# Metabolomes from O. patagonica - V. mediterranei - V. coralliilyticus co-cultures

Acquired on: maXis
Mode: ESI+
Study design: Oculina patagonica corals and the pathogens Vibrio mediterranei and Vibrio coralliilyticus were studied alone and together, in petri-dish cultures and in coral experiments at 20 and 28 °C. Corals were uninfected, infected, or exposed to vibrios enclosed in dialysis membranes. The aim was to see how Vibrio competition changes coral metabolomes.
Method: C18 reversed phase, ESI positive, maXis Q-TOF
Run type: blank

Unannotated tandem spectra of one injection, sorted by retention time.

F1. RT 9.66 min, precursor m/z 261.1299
         m/z    Abundance
-------------------------
     261.127          999
     259.151          115
     243.886           49
     228.894          100
     216.895           68
     210.882           73
     186.043           66
     185.892           68

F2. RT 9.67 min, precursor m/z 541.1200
         m/z    Abundance
-------------------------
     541.123          999
     418.052           28
     417.032           33
     346.979           17
     329.977           15
     328.967           33
     302.064           21
     301.061           65
     300.062           22
     299.821           18
     299.062           18
     285.021           19
     284.050           35
     283.042           63
     282.048           27
     281.050           15
     265.036           15
     239.094           14
     227.041           22
     222.088           15
     221.088           18
     214.056           18
     170.060           19
     169.049           16
     151.051           27
     149.071           33
     149.045           32
     120.012           15

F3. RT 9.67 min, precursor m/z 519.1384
         m/z    Abundance
-------------------------
     517.393          115
     346.971          126
     345.986          289
     344.971          203
     329.862           97
     327.016          103
     326.963          280
     300.063          232
     299.062          999
     297.086           95
     283.045          234
     282.054          210
     281.049          763
     268.970          107
     266.173           94
     265.024          103
     246.919           89
     240.093           89
     239.091          139
     225.042          177
     224.974           88
     190.903          170
     174.123          105
     167.056          599
     166.096           88
     150.047          160
     149.045          477
     147.050           87

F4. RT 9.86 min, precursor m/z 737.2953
         m/z    Abundance
-------------------------
     735.455          122
     729.065           55
     690.462           61
     571.407           62
     570.381          322
     569.678          101
     569.389          999
     567.189           86
     532.519           96
     503.122           53
     501.193           62
     492.986           52
     480.234           70
     474.874           55
     458.266          112
     457.270          247
     403.063           98
     399.928           93
     399.004           79
     341.016           86
     313.169           98
     231.082           78
     231.001           77
     227.123          101
     207.024           62
     162.007           62
     148.001           67
     129.019           68

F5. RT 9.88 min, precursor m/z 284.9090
         m/z    Abundance
-------------------------
     258.893          153
     256.886          103
     255.892          106
     243.879          124
     233.900          371
     232.872          153
     230.879          276
     228.879          103
     222.865          175
     221.863          106
     220.870          104
     217.884           98
     215.890          999
     213.101          104
     210.886          530
     202.860          218
     197.084          116
     195.079          101
     194.873          103
     192.870          281
     176.989          161
     176.878          108
     130.998          156
     128.965          186
     126.967          156
     125.068          140
     115.962          276
      98.954          191

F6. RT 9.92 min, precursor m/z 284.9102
         m/z    Abundance
-------------------------
     277.008          167
     262.900          162
     258.873          164
     256.883          169
     253.915          167
     243.882          198
     234.902          188
     233.901          590
     230.890          735
     230.865          361
     229.883          171
     228.893          843
     225.124          167
     221.869          219
     220.871          377
     217.883          390
     215.887          754
     210.883          478
     204.850          188
     202.862          999
     192.869          645
     190.880          167
     187.882          167
     126.971          266
     116.976          270
     115.966          205
     105.037          219
      98.965          242

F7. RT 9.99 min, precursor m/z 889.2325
         m/z    Abundance
-------------------------
     431.083          130
     430.088          124
     429.090          486
     415.035          150
     400.986          153
     361.027          119
     360.031          204
     359.029          623
     357.066          242
     356.072          267
     355.070          999
     342.021          161
     341.017          439
     300.060          128
     299.060          493
     285.005          257
     281.050          361
     266.999           98
     240.094           83
     239.094          676
     226.044           97
     225.042          378
     222.085           84
     221.084          347
     207.029          127
     167.055          250
     149.043          187
     147.065           86

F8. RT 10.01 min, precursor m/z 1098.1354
         m/z    Abundance
-------------------------
     943.833           39
     934.198          103
     933.347           41
     933.214          161
     932.223          275
     931.223          922
     930.223          766
     929.228          999
     808.987           39
     745.942           38
     622.020           49
     601.912           38
     521.051           50
     493.039           46
     489.290           58
     423.141           61
     357.067           40
     355.068          101
     301.061           77
     281.050           44
     277.113           38
     246.831           57
     239.094           55
     231.011           53
     195.064           50
     183.944           41
     173.084           61
     168.064           55

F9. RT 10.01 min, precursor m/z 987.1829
         m/z    Abundance
-------------------------
     934.215           96
     933.264           86
     933.217           99
     932.226          170
     931.232          438
     930.224          496
     929.219          999
     902.124           96
     897.884           93
     844.843           94
     786.013           93
     767.078           86
     732.927          118
     592.351          122
     501.068           91
     499.157           84
     493.146          102
     431.803           93
     402.978          112
     357.074          168
     349.273           90
     326.948          111
     310.909          128
     300.058           91
     218.837          127
     168.030          112
     161.100          156
     147.048           96

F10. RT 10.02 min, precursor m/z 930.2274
         m/z    Abundance
-------------------------
     930.224          999
     432.085           71
     431.076           92
     430.095           59
     430.063           45
     429.106           61
     375.116           65
     374.091           48
     373.103          105
     372.105           81
     371.095           83
     362.022           60
     361.023           90
     360.024           48
     359.033          101
     358.065          147
     357.068          299
     356.069          200
     355.070          325
     341.019           64
     301.066           62
     299.063          145
     282.049           53
     281.045           74
     240.090           61
     226.044           64
     225.064           52
     223.059           69

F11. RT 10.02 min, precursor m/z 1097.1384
         m/z    Abundance
-------------------------
    1010.101           97
     934.262          117
     932.233          340
     931.233          399
     930.225          999
     929.215          838
     928.966           79
     925.326           77
     877.860           69
     797.069           80
     775.243           75
     771.105          102
     764.456           95
     653.263           72
     633.440           91
     602.001           85
     596.979           75
     583.382           87
     579.180          145
     576.203           74
     567.439           91
     505.102           69
     492.253           75
     405.177          112
     370.749           99
     299.063           79
     284.840           92
     137.133          106

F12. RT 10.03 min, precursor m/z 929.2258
         m/z    Abundance
-------------------------
     929.228          999
     447.118          161
     431.102           76
     429.088          105
     373.097           77
     372.097          161
     371.102          151
     361.029          129
     359.066           96
     359.040          182
     359.005           68
     357.067          396
     356.067          552
     355.071          579
     343.015          167
     342.015           93
     341.016          106
     301.062          208
     300.061          137
     299.060          357
     285.999           75
     285.007           74
     282.058           83
     281.055          166
     267.002          174
     227.043           66
     225.050           82
     167.056           69

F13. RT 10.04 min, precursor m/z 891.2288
         m/z    Abundance
-------------------------
     732.794          213
     717.640          178
     493.007          192
     430.089          368
     429.085          336
     420.996          147
     417.044          203
     416.019          237
     415.041          221
     365.022          149
     361.032          319
     360.027          283
     359.031          383
     357.074          149
     356.071          641
     355.072          999
     343.018          158
     341.015          215
     315.977          170
     301.057          186
     300.070          168
     299.060          364
     285.007          250
     239.096          244
     221.091          162
     207.021          215
     167.062          299
     149.043          500

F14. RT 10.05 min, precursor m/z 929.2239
         m/z    Abundance
-------------------------
     929.220          860
     608.979          101
     569.821           96
     484.232          123
     447.119          108
     446.117          102
     431.085          176
     430.089          105
     418.991          112
     373.111          231
     372.096          326
     371.107          339
     362.034          136
     360.042          127
     359.031          215
     357.067          436
     356.070          277
     355.066          999
     341.980          127
     341.023          128
     314.974          101
     301.044           96
     299.063          245
     287.007          132
     286.003          129
     285.007          165
     283.047          109
     281.041          112

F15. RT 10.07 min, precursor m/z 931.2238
         m/z    Abundance
-------------------------
     931.219          611
     929.222          999
     800.992          156
     769.779          202
     701.187          210
     701.068          218
     697.347          156
     582.989          159
     537.252          175
     493.189          156
     480.976          156
     400.992          162
     372.097          345
     371.111          162
     357.059          229
     356.065          180
     343.993          240
     315.177          331
     312.205          145
     299.787          154
     287.008          151
     286.987          210
     274.830          162
     271.130          159
     256.175          143
     219.022          188
     206.919          199
     147.062          199

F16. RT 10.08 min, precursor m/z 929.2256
         m/z    Abundance
-------------------------
     929.222          999
     882.735          132
     834.030          125
     743.918          142
     720.475          139
     675.034          155
     429.088          140
     422.186          147
     383.046          177
     375.145          135
     375.091          178
     374.091          190
     372.100          185
     361.033          122
     360.027          147
     358.063          155
     357.063          251
     356.075          258
     355.075          286
     348.119          121
     341.005          172
     299.054          170
     292.978          135
     281.045          127
     239.088          114
     225.063          162
     223.060          291
     173.094          154

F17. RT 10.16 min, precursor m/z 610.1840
         m/z    Abundance
-------------------------
     420.991           60
     418.999          123
     416.029           86
     415.036          303
     401.982          117
     400.982          105
     376.768           53
     357.062          166
     356.071          254
     355.070          999
     345.967           54
     344.974           74
     300.055           62
     299.062          400
     287.005          118
     285.008          503
     281.044          124
     268.993          111
     267.998          177
     266.995          224
     240.099          134
     239.093          330
     225.040           56
     221.081          259
     167.055          194
     149.045          222
     148.062           56
     147.066          149

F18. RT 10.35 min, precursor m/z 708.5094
         m/z    Abundance
-------------------------
     705.477          108
     681.976           76
     665.448          108
     664.461          182
     663.454          800
     663.401          137
     625.033           82
     610.417           75
     609.383           73
     608.386          328
     607.393          993
     553.321           79
     552.336          346
     551.333          999
     551.273           94
     496.927           79
     496.265          297
     495.264          939
     483.235           75
     440.208          130
     367.059           86
     271.022           89
     268.987           84
     260.802          109
     205.134           90
     192.125           77
     172.977           83
     115.959           88

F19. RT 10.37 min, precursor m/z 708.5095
         m/z    Abundance
-------------------------
     708.506           53
     705.804           54
     670.311           49
     665.458           98
     664.452          237
     663.455          373
     663.364           50
     609.444           38
     609.394          126
     608.391          415
     607.387          986
     553.333          118
     552.329          260
     552.273           54
     551.330          999
     551.255           47
     504.763           42
     497.298           51
     496.273          268
     495.265          840
     443.067           40
     440.210           80
     439.199          111
     297.084           43
     226.940           38
     199.051           55
     184.976           40
      95.083           42

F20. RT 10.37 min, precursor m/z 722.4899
         m/z    Abundance
-------------------------
     685.431          999
     685.350           34
     664.455           37
     663.450          168
     608.398           83
     607.390          229
     553.348           35
     552.326          146
     551.325          242
     496.267           43
     495.265          228
     439.202           43

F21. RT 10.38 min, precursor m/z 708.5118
         m/z    Abundance
-------------------------
     706.624           40
     665.469           37
     664.469          182
     663.454          455
     637.146           40
     609.423           60
     609.386           90
     608.400          329
     607.394          916
     556.751           40
     553.330           37
     552.329          215
     551.328          999
     521.524           38
     511.015           34
     497.229           38
     496.268          286
     495.264          820
     455.338           43
     440.200           84
     439.202          212
     415.015           36
     355.004           49
     345.244           47
     269.153           45
     267.115           37
     190.976           34
     158.988           47

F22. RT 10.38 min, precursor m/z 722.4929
         m/z    Abundance
-------------------------
     686.434           39
     685.433          999
     685.348           33
     663.442           77
     608.388          117
     607.391          309
     553.331           64
     552.327          175
     551.379           31
     551.325          401
     496.271          135
     495.262          231
     440.210           62
     439.196          125
     327.242           33

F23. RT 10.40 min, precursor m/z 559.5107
         m/z    Abundance
-------------------------
     559.515          999
     557.425           55
     515.317           47
     514.974           50
     504.400           80
     503.246           37
     461.262           49
     425.139          124
     423.120           69
     417.934           83
     412.182           60
     411.140           62
     390.191           91
     389.227           49
     368.977           65
     292.992           83
     261.116           90
     244.864           29
     224.078           57
     214.033           92

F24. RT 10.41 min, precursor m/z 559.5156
         m/z    Abundance
-------------------------
     559.512          999
     556.349           30
     497.004           25
     493.914           22
     489.272           30
     461.336           29
     459.209           25
     450.989           25
     430.999           23
     429.031           22
     416.386           36
     401.217           32
     372.263           27
     357.150           32
     329.955           22
     301.052           28
     299.137           35
     254.893           27
     251.028           22
     244.103           32
     222.976           21
     218.920           22
     184.875           30
     143.969           26
     140.066           29
     135.971           21
     119.952           25
     117.959           25

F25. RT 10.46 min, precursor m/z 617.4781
         m/z    Abundance
-------------------------
     615.348           58
     613.432          137
     573.370           79
     561.517          133
     560.519          362
     559.516          999
     559.433           75
     554.670          108
     534.021           47
     532.919          111
     524.189           48
     475.970           63
     460.288           45
     429.121          146
     422.979           73
     415.026          102
     413.260           41
     361.161           95
     336.973          102
     330.253           45
     259.123           79
     228.999           86
     207.249           79
     205.056          118

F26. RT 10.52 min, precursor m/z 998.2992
         m/z    Abundance
-------------------------
     996.077           65
     503.140           78
     503.069           71
     445.110          179
     431.075           76
     430.079           99
     429.087          264
     427.836           65
     372.096           85
     372.048           65
     371.100          257
     360.020          123
     359.027          284
     357.062          164
     356.063          151
     355.066          999
     341.015          317
     300.050           93
     299.059          270
     287.005          146
     285.007           82
     282.051           78
     281.053          115
     240.960           64
     225.044          154
     223.060           74
     207.030           70
     149.040           68

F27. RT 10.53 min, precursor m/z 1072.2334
         m/z    Abundance
-------------------------
    1009.232           73
    1007.238          122
    1006.217          242
    1005.238          616
    1004.253          644
    1003.230          624
    1003.146           81
     619.132          105
     618.140           73
     617.134          144
     616.134          273
     615.136          400
     583.115          113
     582.099          136
     581.110          166
     543.113          306
     542.119          734
     541.120          999
     541.071           78
     509.094           95
     508.085          156
     507.088          232
     469.106          112
     468.099          190
     467.110          229
     433.077          179
     211.029           81
     123.114           79

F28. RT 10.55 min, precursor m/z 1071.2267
         m/z    Abundance
-------------------------
    1009.240           84
    1008.229           87
    1007.233          145
    1006.229          278
    1005.244          549
    1004.227          385
    1003.366           67
    1003.230          569
     690.180           62
     689.155           94
     617.127          128
     616.136          138
     615.142          295
     582.104          109
     581.102          113
     544.115          103
     543.114          170
     542.120          451
     541.120          999
     511.094           61
     509.207           68
     509.085           95
     508.082          172
     507.090          233
     469.047           53
     468.105          136
     467.106          366
     433.068          118

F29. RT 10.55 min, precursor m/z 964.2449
         m/z    Abundance
-------------------------
     550.059          153
     430.095          227
     429.091          251
     417.033          146
     416.043          218
     415.042          279
     360.035          220
     359.032          536
     356.073          178
     355.072          927
     343.014          144
     341.019          129
     327.961          128
     301.062          233
     300.061          276
     299.064          534
     283.046          227
     282.046          182
     281.052          507
     239.094          999
     226.042          171
     225.042          427
     222.087          127
     221.085          409
     209.016          127
     167.054          305
     149.045          304
     147.067          175

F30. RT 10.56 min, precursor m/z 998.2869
         m/z    Abundance
-------------------------
     559.507           98
     504.119          119
     445.122          219
     431.077          232
     430.091          190
     429.090          286
     415.033          220
     373.087          159
     372.102          202
     371.100          634
     360.036          168
     359.028          306
     358.068          128
     357.066          332
     356.069          691
     355.069          999
     343.018          117
     342.012          131
     341.020          327
     299.058          404
     286.999           97
     286.013          117
     285.011          363
     281.048          306
     266.993          117
     239.095          120
     223.059          273
     167.057          110

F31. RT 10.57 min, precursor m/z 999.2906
         m/z    Abundance
-------------------------
     559.512           96
     503.146          131
     446.125          150
     445.106          140
     431.096          107
     430.078          137
     429.086          371
     372.099          195
     371.101          261
     364.977           95
     361.030          109
     360.028          158
     359.032          201
     357.067          310
     356.068          306
     355.065          999
     341.016          339
     300.062          189
     299.057          320
     297.083          381
     285.004           89
     283.056          137
     281.052          286
     253.061           97
     225.040          114
     223.066          169
     149.046          158
     119.960           96

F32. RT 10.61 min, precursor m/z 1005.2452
         m/z    Abundance
-------------------------
    1005.246          999
    1003.640          119
    1003.250          652
     867.011          116
     790.015          105
     779.604          114
     755.259           96
     736.268          148
     662.543          110
     660.528          139
     626.529          101
     595.178          111
     568.476           95
     551.492           95
     545.986          116
     519.249          107
     513.123          102
     509.196          130
     391.990          123
     371.109          138
     370.924           96
     362.937          126
     361.034           96
     299.066          135
     291.109          123
     287.019          117
     243.938          116
     132.984          139

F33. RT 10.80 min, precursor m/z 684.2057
         m/z    Abundance
-------------------------
     489.053          117
     431.084          179
     430.109          120
     430.087          101
     429.089          379
     418.988          114
     400.984          189
     361.032          112
     360.024          191
     359.026          999
     356.069          170
     355.062          291
     342.019          128
     341.017          376
     299.063          204
     285.010          233
     281.056          130
     266.993          205
     239.093          396
     227.036          115
     226.042          120
     225.044          317
     223.063          173
     221.084          405
     207.029          100
     167.056          199
     149.042          102
     147.063          141

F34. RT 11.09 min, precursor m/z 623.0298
         m/z    Abundance
-------------------------
     623.031          999
     621.403          559
     620.427          266
     585.044          323
     580.992          362
     558.998          266
     540.999          323
     540.023          449
     502.137          336
     487.986          297
     471.301          292
     456.977          292
     424.034          249
     418.986          297
     413.985          458
     393.979          257
     348.111          236
     327.033          253
     256.811          331
     230.981          340
     225.017          236
     215.142          331
     197.973          366
     186.967          279
     174.935          292
     167.018          489
     126.003          279
     125.990          279

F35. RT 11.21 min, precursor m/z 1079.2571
         m/z    Abundance
-------------------------
    1079.257          744
    1077.248          999
     999.953          188
     959.672          215
     923.632          148
     895.084          225
     714.987          143
     709.331          198
     693.001          160
     679.476          180
     676.474          195
     637.892          185
     625.806          158
     617.568          190
     616.487          168
     549.074          158
     500.959          160
     484.012          160
     483.047          140
     469.006          148
     423.129          153
     406.106          140
     374.981          153
     363.923          215
     363.139          158
     341.250          178
     297.082          178
     227.945          258

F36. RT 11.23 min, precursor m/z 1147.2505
         m/z    Abundance
-------------------------
    1081.259          199
    1080.250          200
    1080.207          163
    1079.269          434
    1078.247          499
    1077.287          353
    1077.244          376
     811.808          142
     693.157          171
     691.141          289
     656.170          137
     655.123          519
     617.122          144
     616.151          184
     615.137          500
     582.113          307
     582.079          221
     581.113          512
     544.113          220
     543.122          244
     542.118          407
     541.159          200
     541.111          999
     507.081          245
     468.091          342
     467.096          270
     433.068          186
     278.203          139

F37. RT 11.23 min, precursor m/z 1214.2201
         m/z    Abundance
-------------------------
    1171.071          143
    1081.235          100
    1080.267          525
    1079.369          134
    1079.258          606
    1078.270          999
    1077.856           97
    1077.281          690
     989.955           98
     723.002          111
     669.977          103
     626.970          103
     605.966          113
     583.107          129
     571.112          121
     552.956           97
     550.982          105
     542.108          110
     541.164           97
     541.116          110
     534.975          108
     486.912          147
     471.956          118
     421.247          148
     366.965          105
     310.983          106
     272.966          168
     190.907          161

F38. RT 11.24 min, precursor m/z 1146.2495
         m/z    Abundance
-------------------------
    1101.234          113
    1081.269          237
    1080.263          571
    1079.259          720
    1078.263          682
    1077.261          797
     689.157          188
     657.128          185
     656.133          207
     655.129          185
     617.127          180
     616.147          387
     615.135          501
     583.114          314
     582.112          609
     581.112          439
     581.031          123
     544.130          157
     544.112          149
     543.118          659
     542.123          680
     541.121          999
     508.091          148
     507.084          123
     469.106          137
     467.102          368
     433.082          114
     226.946          122

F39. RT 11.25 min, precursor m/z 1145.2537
         m/z    Abundance
-------------------------
    1082.256          120
    1081.286          107
    1080.276          309
    1079.259          499
    1078.254          772
    1077.266          578
     690.164           66
     689.167          119
     657.128          149
     656.117          103
     655.138          159
     617.138          190
     616.132          394
     615.140          549
     607.279           79
     583.108          142
     582.112          141
     581.114          423
     544.110           71
     543.118          319
     542.120          618
     541.116          999
     509.091          141
     508.099          110
     507.106          122
     468.094          153
     467.096          370
     211.017          107

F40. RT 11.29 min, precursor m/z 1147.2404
         m/z    Abundance
-------------------------
    1080.276          585
    1079.265          835
    1078.257          541
    1077.268          999
     764.187          137
     691.152          148
     690.164          176
     618.179          136
     616.138          406
     615.141          303
     583.115          382
     582.111          159
     581.105          198
     549.888          155
     544.126          153
     543.120          590
     542.122          289
     541.129          844
     510.092          136
     507.098          345
     486.957          140
     469.109          265
     468.100          167
     467.105          290
     432.865          131
     432.098          173
     406.952          128
     211.021          165

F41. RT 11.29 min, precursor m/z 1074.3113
         m/z    Abundance
-------------------------
    1046.797          285
    1007.220          314
     990.493          293
     875.031          305
     735.181          330
     518.269          260
     511.154          268
     506.949          351
     491.058          297
     449.123          268
     448.116          310
     429.083          491
     402.024          289
     371.105          999
     359.055          380
     359.023          545
     356.073          409
     355.072          933
     350.814          388
     298.969          310
     282.052          388
     281.049          293
     258.964          347
     239.102          537
     225.044          281
     167.048          371
     135.018          318
     128.953          351

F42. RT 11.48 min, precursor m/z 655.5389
         m/z    Abundance
-------------------------
     652.566           69
     620.685           62
     617.032           37
     589.538           83
     588.593          139
     588.546          269
     587.550          999
     586.987           40
     551.309           44
     518.938          101
     449.745           87
     417.044           38
     415.258           98
     399.250           63
     383.944           45
     335.771           70
     331.201           64
     327.229           72
     326.944           63
     306.027           45
     301.038           33
     290.959           87
     226.942           90
     216.919           57
     215.021           91
     162.017          108
     158.965          242
     140.971           75

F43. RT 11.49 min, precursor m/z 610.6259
         m/z    Abundance
-------------------------
     571.028           74
     566.564          153
     565.569          186
     546.985           80
     476.997          157
     457.347           97
     375.248           91
     357.026          155
     341.120           99
     339.182          144
     336.977          134
     328.298           93
     327.338          275
     327.290          163
     319.006          178
     311.322          157
     310.310          999
     309.321          374
     299.310          413
     283.271          111
     282.277          925
     281.289          309
     244.054          180
     240.949          138
     221.080          118
     216.903          177
     176.053           89
     149.050          142

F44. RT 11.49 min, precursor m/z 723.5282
         m/z    Abundance
-------------------------
     720.462           60
     683.054           67
     657.006          112
     655.004           85
     653.098           65
     588.542          500
     587.550          999
     547.344          105
     519.345           74
     449.136           68
     413.173           70
     391.326           79
     369.140          110
     355.070           73
     344.231           69
     340.968           59
     309.999           66
     243.932           69
     237.116           63
     230.979           92
     215.018           62
     213.004          151
     205.120           72
     200.021          124
     198.984           99
     177.008           86
     172.968          106
     148.001           99

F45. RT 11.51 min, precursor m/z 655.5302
         m/z    Abundance
-------------------------
     652.557          165
     589.549          220
     588.684          141
     588.561          529
     587.553          999
     534.006          123
     520.178          141
     454.957          123
     451.035          139
     440.938          180
     438.979          202
     421.275          149
     401.004          157
     398.218          283
     383.109          196
     317.975          121
     291.962          161
     286.989          192
     260.892          169
     259.026          133
     254.983          159
     246.067          119
     226.941          155
     175.034          149
     166.079          157
     164.018          117
     162.021          147
     162.005          137

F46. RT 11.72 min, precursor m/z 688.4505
         m/z    Abundance
-------------------------
     688.453          345
     686.451           95
     685.431          159
     641.370           84
     618.160          164
     617.219           84
     591.221          126
     554.993          150
     521.243           97
     477.781          107
     469.201          120
     456.083          107
     408.210           89
     406.201          999
     401.053          110
     369.047          150
     334.923           90
     300.186           97
     294.938          105
     271.208           84
     266.969           95
     248.983          118
     224.869          126
     201.076          108
     187.031          131
     164.028           94
     122.981          136
     106.965          163

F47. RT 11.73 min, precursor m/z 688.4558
         m/z    Abundance
-------------------------
     688.448          458
     685.455          116
     639.901           99
     621.026          154
     618.390          154
     604.982          154
     549.365          131
     486.980          224
     478.004          203
     468.994          116
     444.118          112
     430.215          110
     409.199          129
     408.206          232
     407.210          190
     406.199          999
     406.139          141
     378.166          101
     372.903          169
     359.031          103
     353.037          137
     345.202          241
     330.238          156
     329.176          186
     317.912          203
     299.063          108
     226.943          122
     175.032          264

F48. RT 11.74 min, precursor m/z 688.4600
         m/z    Abundance
-------------------------
     688.456          234
     686.461          159
     686.418           83
     648.961           69
     647.026           70
     628.978           81
     604.950           87
     555.280           69
     554.946           89
     553.009           72
     549.445           82
     465.071           78
     457.035           81
     449.907           81
     434.240          130
     408.200           89
     407.208           84
     406.198          999
     337.979           79
     331.123           89
     314.996           71
     312.956           70
     304.962           67
     226.949          127
     181.023           83
     177.014           85
     147.999           92
     129.981           69

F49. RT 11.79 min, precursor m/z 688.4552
         m/z    Abundance
-------------------------
     688.453          489
     686.459          260
     685.961          158
     650.987          143
     621.198          102
     620.012          115
     545.901          117
     487.060          154
     482.989          141
     469.145          126
     450.995          145
     448.173           98
     434.162          128
     415.012          113
     407.196          346
     406.200          999
     393.210          175
     376.284          137
     365.014          164
     301.219          141
     263.835          117
     243.018          143
     242.941          126
     239.143          141
     228.855          147
     197.981          164
     156.984          107
      97.104          169

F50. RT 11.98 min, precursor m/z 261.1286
         m/z    Abundance
-------------------------
     261.129          999
     242.170          122
     188.088           75
     146.079          138

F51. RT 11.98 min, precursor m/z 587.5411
         m/z    Abundance
-------------------------
     587.544          999
     521.001          100
     520.325          164
     518.019           95
     495.391           94
     480.973          113
     466.248          114
     414.904          128
     391.904           73
     382.962           70
     381.155           97
     364.983          114
     345.999          128
     343.214           98
     311.150           73
     301.073          103
     299.006          138
     283.120           95
     269.018          101
     261.001           70
     231.059           93
     219.054          114
     188.953           91
     175.031          107
     164.913           71
     158.971          107
     133.978          117
     123.090          100
